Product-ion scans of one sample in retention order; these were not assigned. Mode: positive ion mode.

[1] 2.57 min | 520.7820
110.0655: 10
127.0814: 100
128.0852: 11
129.0983: 15
130.0798: 17
147.1073: 12
155.0752: 83
169.0904: 11
169.1266: 71
170.1291: 11
187.1007: 10
189.0810: 14
197.1206: 39
199.1716: 11
215.1310: 16
217.0733: 49
223.1453: 11
230.1400: 9
243.1244: 16
248.1505: 33
251.1399: 10
252.1233: 17
266.1403: 15
284.1477: 33
298.1267: 16
316.1354: 9
330.1517: 40
361.2292: 12
385.1926: 13
395.1778: 31
413.1857: 59
414.1852: 13
429.2130: 12
474.3059: 12
498.2708: 15
508.2586: 10

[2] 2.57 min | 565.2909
102.0506: 21
104.0485: 8
120.0598: 12
120.0751: 17
129.0971: 74
130.0820: 10
147.1067: 15
169.0903: 10
173.0883: 8
185.0842: 13
186.1157: 25
197.1199: 14
201.0795: 10
201.1140: 8
202.0843: 10
203.0934: 10
213.0789: 28
214.1091: 13
215.1294: 100
216.1342: 13
226.1080: 23
240.1234: 19
243.1239: 46
244.0841: 9
244.1222: 20
245.0988: 10
262.1303: 16
343.1514: 11
344.1131: 9
357.1617: 23
368.1774: 13
409.1885: 15
415.1455: 10
442.2292: 11
537.2792: 11
561.2724: 10

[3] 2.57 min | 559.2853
101.0673: 18
120.0748: 5
129.0963: 10
130.0425: 3
136.0682: 4
141.0940: 5
143.1106: 3
156.0963: 7
159.0848: 7
166.0798: 4
181.0770: 5
184.0898: 7
185.0857: 3
196.1367: 6
197.1208: 14
198.1258: 4
201.1149: 100
202.1175: 12
214.1450: 16
221.1171: 4
224.1310: 6
225.1122: 12
226.1447: 4
228.1258: 4
229.1088: 25
229.1447: 4
242.1421: 6
246.1342: 16
269.1243: 4
270.1317: 4
313.1714: 11
314.1647: 5
343.1512: 5
357.1631: 35
471.2460: 4
485.2367: 3

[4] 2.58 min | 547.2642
101.0662: 12
110.0665: 16
120.0763: 22
129.0971: 23
130.0590: 12
136.0691: 12
141.0573: 22
155.0731: 13
157.1243: 12
169.1261: 66
170.1275: 11
171.0685: 15
173.0853: 20
186.0822: 18
187.0991: 12
187.1339: 14
197.1207: 60
201.0822: 16
201.1150: 20
203.1103: 17
215.1332: 13
217.1148: 13
226.1084: 11
229.1482: 13
230.1184: 49
231.1025: 42
243.1259: 19
244.1251: 11
248.1282: 28
258.1152: 16
268.1500: 14
272.1485: 100
273.1526: 13
285.1357: 11
325.1829: 11
427.2033: 11

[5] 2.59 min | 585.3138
129.0985: 55
141.0976: 13
143.0408: 7
143.1129: 7
155.0764: 6
158.0868: 6
169.0930: 17
171.1067: 6
185.0505: 26
186.0813: 7
195.0342: 14
202.0762: 29
212.0596: 14
212.1321: 13
213.0444: 20
214.0479: 5
230.0705: 100
230.1432: 48
231.0735: 14
231.1442: 6
238.1117: 6
242.1417: 9
254.1444: 6
271.1688: 7
298.1296: 17
299.1608: 11
300.1823: 34
313.1574: 6
326.1248: 7
343.1512: 16
383.1782: 8
405.2391: 6
428.2730: 13
429.2751: 7
528.2253: 7
529.3187: 6

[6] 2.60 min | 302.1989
56.9189: 3
86.0962: 4
108.0815: 3
109.0612: 4
110.0658: 3
114.0883: 3
129.0991: 3
132.0984: 63
133.1009: 12
143.1132: 100
144.0489: 3
144.1159: 5
153.0186: 5
159.9985: 3
171.1082: 21
172.1108: 8
185.0922: 3
189.1182: 66
190.1234: 5
205.0298: 3
211.1729: 5
257.1748: 5
262.1137: 3

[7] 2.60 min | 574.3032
127.0475: 9
144.0741: 18
172.0669: 100
173.0715: 14
173.1239: 40
181.0784: 10
185.1606: 11
197.1234: 11
201.1174: 32
203.1314: 9
213.1526: 9
215.1326: 66
216.1345: 11
226.1121: 18
233.1417: 12
240.1274: 31
241.1351: 9
243.1269: 46
244.1282: 9
257.1534: 10
258.1382: 9
268.1225: 26
269.1243: 9
285.1477: 64
286.1496: 13
313.1526: 23
324.1813: 9
337.1393: 18
342.1926: 19
343.1931: 10
353.2080: 9
354.1659: 33
355.1529: 14
372.1775: 22
422.2258: 8
467.2449: 10

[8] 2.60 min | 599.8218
120.0767: 24
127.0827: 69
129.0983: 25
131.0773: 21
141.0611: 25
143.1143: 15
147.1084: 27
153.0603: 18
155.0765: 74
159.0714: 16
169.1289: 35
171.1084: 25
197.1221: 32
198.0818: 31
215.1330: 14
216.0935: 14
217.0760: 31
230.1437: 19
240.0910: 22
248.1527: 92
252.0921: 14
284.1522: 20
294.1734: 15
313.1500: 27
330.1565: 46
413.1909: 46
429.2189: 15
441.2562: 18
443.7509: 18
492.2787: 100
492.7801: 49
493.2803: 22
498.2775: 15
510.2448: 27
526.2695: 42
527.2724: 16

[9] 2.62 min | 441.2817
129.0981: 14
130.0822: 7
131.1143: 17
143.1134: 25
147.1083: 29
155.0761: 18
166.0812: 8
171.1078: 45
172.1037: 18
182.0874: 13
183.0718: 7
185.1597: 8
199.1757: 7
200.0963: 26
208.0904: 13
213.1533: 6
225.1167: 9
226.1478: 16
242.1419: 22
244.1586: 100
245.1610: 14
254.1433: 6
271.1674: 6
281.1526: 13
282.1375: 7
284.1883: 24
285.1886: 5
299.1624: 39
300.1671: 9
313.1766: 13
357.2385: 13
367.2218: 8
375.7339: 5
394.2325: 9
395.2200: 7
412.2424: 9

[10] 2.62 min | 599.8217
127.0819: 82
129.0976: 85
141.0626: 29
147.1079: 36
155.0759: 100
159.0717: 27
169.1282: 53
171.1078: 35
182.1219: 41
197.1222: 55
198.0815: 52
215.1328: 33
217.0749: 91
233.1427: 80
242.1085: 42
242.1395: 28
244.1593: 34
248.1530: 73
252.1241: 34
266.1420: 34
284.1513: 42
294.1720: 32
330.1576: 39
344.1844: 38
363.1932: 39
413.1897: 48
418.2087: 28
438.2228: 27
441.2333: 61
442.2312: 29
482.2467: 32
492.2765: 52
492.7798: 38
510.2444: 40
526.2694: 37
527.2724: 34

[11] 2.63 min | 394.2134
103.0514: 29
110.0691: 49
119.0466: 26
120.0768: 84
129.0984: 50
136.0702: 73
143.1140: 53
147.1096: 33
156.0714: 82
156.0965: 24
157.1283: 36
159.0876: 23
159.1119: 26
169.1293: 55
171.1081: 26
183.1463: 24
186.0862: 39
196.0978: 27
197.0972: 51
197.1230: 38
201.1191: 90
213.1244: 23
214.0844: 25
228.1297: 47
229.1108: 32
231.1068: 100
237.1252: 30
242.1794: 27
248.1287: 27
251.1147: 24
260.1846: 24
296.1592: 37
313.1881: 25
324.1139: 26
331.1963: 27
332.6748: 24

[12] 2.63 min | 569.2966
101.0674: 6
102.0504: 5
110.0674: 4
120.0629: 4
120.0770: 8
129.0972: 18
130.0612: 4
136.0696: 5
141.0631: 4
143.1161: 4
155.0778: 5
159.0837: 6
169.0921: 4
171.1061: 5
173.1226: 5
185.1593: 5
186.1171: 4
187.0663: 4
213.1533: 7
215.0994: 4
217.0789: 5
227.0959: 11
228.1006: 7
239.1180: 5
244.1241: 4
244.1573: 5
245.0794: 5
245.1075: 8
263.1339: 4
269.1245: 4
283.1357: 4
311.1610: 4
369.1631: 4
441.2742: 6
526.3210: 4
569.2968: 100

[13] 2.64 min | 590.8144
102.0501: 15
110.0673: 14
120.0777: 23
129.0978: 100
130.1023: 19
132.0988: 15
133.0808: 14
136.0709: 18
141.0639: 16
155.0781: 22
166.0818: 16
170.1110: 15
172.1062: 16
173.1217: 23
185.0864: 15
185.1205: 18
186.1161: 22
193.0942: 19
197.1222: 48
201.1194: 19
214.1114: 19
215.1329: 75
225.1166: 17
226.0747: 17
226.1165: 15
243.1274: 26
244.1556: 16
247.1231: 16
263.0958: 15
271.1681: 15
285.1567: 14
310.1431: 15
315.1220: 23
327.1558: 19
330.1519: 23
476.2492: 22

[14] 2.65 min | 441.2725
110.0655: 9
129.0951: 19
130.0784: 14
131.1112: 15
143.1104: 19
147.1050: 35
154.0880: 11
155.0740: 23
166.0780: 9
169.0875: 8
171.1046: 48
172.0995: 24
182.0836: 12
183.0667: 11
199.1687: 13
200.0925: 40
201.0957: 8
208.0859: 9
209.0916: 11
213.1483: 8
225.1100: 13
226.1430: 17
242.1373: 20
244.1529: 100
245.1579: 18
254.1386: 9
281.1461: 22
282.1291: 9
284.1812: 26
299.1563: 34
300.1591: 12
313.1676: 10
357.2319: 12
394.2245: 12
395.2099: 18
412.2328: 9

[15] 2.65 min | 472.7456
101.0647: 15
120.0742: 16
131.1105: 9
143.1103: 18
157.1021: 8
158.0843: 18
169.1246: 51
170.1280: 7
171.1040: 20
172.0991: 10
173.0844: 7
175.1095: 33
186.0811: 11
197.1178: 20
201.1128: 9
215.1021: 20
217.1236: 10
230.1173: 17
231.1010: 37
232.1286: 15
242.1378: 32
245.1170: 13
248.1263: 25
254.1377: 8
259.1625: 10
271.1611: 10
276.1208: 10
299.1581: 8
314.1652: 18
331.1935: 14
343.1730: 8
344.1818: 7
368.2081: 15
411.2124: 30
428.2390: 100
429.2405: 22

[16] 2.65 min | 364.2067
98.0585: 7
102.0494: 8
110.0652: 37
120.0744: 10
127.0806: 10
129.0958: 27
130.0997: 7
141.0575: 7
155.0737: 35
156.0685: 100
157.1248: 7
158.0910: 6
159.0677: 9
173.1372: 6
187.0617: 14
194.0723: 6
199.1677: 18
200.1287: 23
215.1256: 5
226.0922: 7
227.1642: 6
231.1121: 15
232.1168: 5
237.1098: 6
251.1131: 14
253.1297: 11
255.1392: 5
256.1159: 5
265.1106: 5
266.1487: 6
284.1101: 29
285.1593: 5
300.1427: 15
326.1649: 6
351.1908: 5
355.1848: 8

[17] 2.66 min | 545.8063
110.0647: 28
120.0752: 34
129.0965: 100
146.0544: 25
155.0742: 39
156.0683: 52
159.0814: 28
169.0873: 52
169.1242: 27
174.0478: 29
183.1409: 36
187.0982: 51
195.1033: 37
197.0906: 26
199.1692: 97
200.1318: 25
201.1108: 27
202.1184: 26
212.0915: 26
215.1265: 32
217.0695: 29
226.1051: 32
227.0872: 28
227.1625: 93
229.1419: 59
235.1022: 26
263.1241: 36
284.1096: 39
292.1873: 25
295.1628: 29
298.1236: 49
300.1425: 41
342.1111: 25
376.1916: 46
397.1902: 27
444.2212: 50

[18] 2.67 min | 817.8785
130.0410: 9
141.0920: 8
167.0697: 7
169.0859: 11
181.0842: 7
183.1366: 27
195.0609: 13
211.1303: 32
213.0724: 20
241.0647: 34
259.0746: 12
282.1609: 31
283.1631: 9
294.1613: 7
298.1190: 14
316.0910: 11
324.0956: 13
332.1178: 9
337.1647: 7
342.1063: 100
343.1072: 20
360.1151: 34
413.1385: 78
414.1425: 23
431.1466: 28
444.2133: 44
445.2165: 9
462.2377: 9
466.1949: 14
480.2460: 11
593.3257: 8
602.8071: 12
603.3116: 7
612.2919: 54
613.2935: 18
712.3038: 7

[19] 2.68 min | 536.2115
101.0639: 12
110.0637: 87
120.0726: 100
121.0751: 10
129.0939: 9
130.0419: 15
131.0715: 13
136.0659: 68
137.0699: 10
147.0656: 15
159.0655: 25
166.0497: 16
174.0797: 13
192.0886: 16
195.0738: 14
200.0877: 10
205.1031: 30
207.1102: 20
218.0988: 16
225.0842: 14
233.1486: 83
235.1030: 44
237.1070: 80
238.1074: 16
251.1077: 16
257.1204: 12
261.1405: 62
262.1431: 17
263.0836: 14
276.1340: 9
283.1214: 14
285.1166: 20
332.1749: 10
382.1581: 11
446.1708: 12
499.1902: 9

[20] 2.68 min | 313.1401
103.0468: 12
105.0595: 12
106.0738: 7
119.0775: 9
120.0720: 78
121.0534: 10
123.0342: 20
133.0558: 23
137.0845: 7
138.0540: 15
138.1175: 7
149.0576: 14
155.0527: 7
159.1108: 8
163.0640: 8
165.0424: 11
166.0764: 7
180.1239: 8
181.0712: 100
182.0751: 7
183.0501: 46
184.0577: 8
195.0861: 23
207.9764: 12
213.1416: 10
223.0772: 9
225.0570: 7
227.0389: 7
237.0966: 11
237.9876: 14
238.0922: 7
254.0914: 9
255.1026: 18
257.1071: 8
305.1135: 7
313.1414: 28

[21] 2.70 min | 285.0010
92.0428: 19
108.0367: 100
109.0399: 8
130.0072: 14
132.0041: 5
156.0002: 75
157.0023: 4
157.9962: 3

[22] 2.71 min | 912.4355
127.0777: 17
155.0702: 29
169.1209: 6
195.0988: 6
212.1238: 8
217.0682: 10
252.1167: 40
266.1645: 7
294.1591: 28
323.1833: 35
330.1422: 15
351.1765: 26
352.1789: 7
413.1728: 9
438.2021: 20
443.2169: 10
510.2206: 8
526.2462: 7
531.2155: 7
549.2256: 13
567.2341: 32
568.2345: 10
652.3167: 20
653.3191: 6
662.3023: 15
680.3103: 73
681.3142: 26
682.3162: 7
758.3738: 9
765.3907: 14
775.3804: 10
793.3860: 67
794.3862: 31
795.3896: 8
894.4280: 8
912.4369: 100

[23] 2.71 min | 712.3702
155.0703: 18
199.1655: 5
203.1239: 4
215.1230: 5
227.1586: 3
243.1153: 5
256.1103: 8
284.1038: 79
285.1062: 10
300.1335: 6
369.1863: 14
397.1788: 35
398.1825: 7
468.2108: 5
486.2202: 100
487.2227: 24
488.2238: 4
510.2534: 5
623.3282: 4
712.3721: 4

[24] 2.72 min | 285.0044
92.0434: 18
108.0381: 100
109.0407: 7
130.0086: 16
132.0051: 4
156.0019: 75
157.0045: 5

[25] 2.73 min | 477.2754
127.0783: 8
129.0938: 8
130.0779: 8
147.1039: 12
155.0715: 48
156.0738: 4
159.0668: 3
183.1380: 3
187.0592: 8
197.1151: 4
199.1680: 100
200.1254: 4
200.1701: 12
215.1251: 7
218.1360: 18
219.1374: 3
227.1612: 40
228.1636: 7
243.1198: 4
256.1135: 14
257.1154: 3
284.1067: 92
285.1090: 13
300.1364: 16
331.2122: 11
351.1808: 4
355.1379: 6
369.1896: 16
370.1913: 5
371.1705: 3
397.1824: 28
398.1840: 5
440.2211: 8
468.2156: 8
469.2207: 3

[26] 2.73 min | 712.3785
102.0481: 4
127.0775: 3
155.0718: 26
187.0602: 4
187.1314: 4
197.1160: 3
199.1681: 9
203.1259: 10
215.1246: 7
227.1619: 6
243.1196: 5
256.1136: 9
284.1065: 85
285.1091: 14
300.1355: 9
314.1513: 4
369.1886: 13
370.1928: 4
397.1823: 41
398.1844: 9
468.2140: 5
486.2253: 100
487.2263: 29
488.2296: 3
510.2589: 5
599.3026: 3
623.3361: 4
712.3719: 4

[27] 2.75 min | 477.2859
127.0801: 8
129.0960: 12
130.0805: 15
147.1071: 13
155.0746: 63
156.0773: 5
183.1437: 8
187.0639: 17
197.1196: 6
199.1724: 95
200.1761: 13
211.1361: 4
215.1311: 7
218.1411: 17
227.1664: 35
228.1685: 4
243.1220: 5
254.1382: 4
256.1189: 12
268.1561: 5
284.1120: 100
285.1144: 23
300.1436: 12
307.6656: 10
331.2213: 12
332.2184: 4
355.1462: 8
369.1964: 17
370.1993: 5
371.1740: 5
379.1820: 4
397.1898: 27
398.1935: 6
440.2324: 7
460.2529: 4
468.2238: 12

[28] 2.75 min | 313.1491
97.0602: 8
101.0582: 8
111.0784: 9
111.9853: 9
114.0857: 34
121.0585: 14
121.0980: 9
123.0365: 12
123.0716: 18
125.0128: 17
125.0503: 8
127.9864: 8
133.0605: 18
133.0969: 13
139.0669: 13
147.0373: 8
163.0697: 13
163.1078: 8
165.0468: 16
181.0755: 89
182.0774: 21
183.0557: 100
183.1263: 9
184.0570: 22
185.9682: 8
198.0307: 8
205.1182: 15
221.1035: 18
225.0593: 10
237.1033: 12
239.0369: 8
239.1174: 15
242.0489: 8
255.1115: 14
283.1174: 11
313.1469: 30

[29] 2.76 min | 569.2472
108.0420: 9
110.0661: 21
112.0695: 8
120.0750: 17
129.0972: 9
136.0688: 8
156.0042: 100
157.0106: 14
158.0034: 8
173.0056: 9
181.0758: 21
182.0815: 7
197.1250: 7
201.1172: 8
211.0960: 8
229.1149: 8
229.1518: 7
233.1470: 7
235.1127: 12
237.1121: 39
238.1165: 11
254.1172: 7
255.1092: 8
263.0895: 11
265.1093: 9
267.1492: 8
272.1467: 7
279.1062: 12
284.1303: 8
285.0091: 67
286.0084: 9
313.1479: 42
341.1378: 13
343.1659: 9
358.1833: 9
497.1838: 7

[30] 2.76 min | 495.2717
102.0505: 21
110.0622: 25
120.0750: 100
129.0962: 33
148.0514: 26
171.1048: 28
173.1210: 26
175.1124: 36
181.0744: 29
184.0644: 32
185.1223: 26
186.1147: 23
202.0937: 27
207.0947: 22
219.1385: 51
228.1250: 22
229.1121: 24
229.1487: 43
233.1557: 23
243.1254: 37
244.0813: 24
251.0750: 22
264.1323: 21
265.1246: 22
279.1077: 31
283.1977: 23
284.1206: 24
297.1439: 25
313.1470: 25
316.1507: 24
321.1191: 28
323.1259: 36
343.1555: 43
411.2019: 23
437.1859: 22
453.2065: 21

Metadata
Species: Homo sapiens
Instrument: maXis
Material: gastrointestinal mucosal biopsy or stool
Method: organic extract, maXis
Study: Human dataset
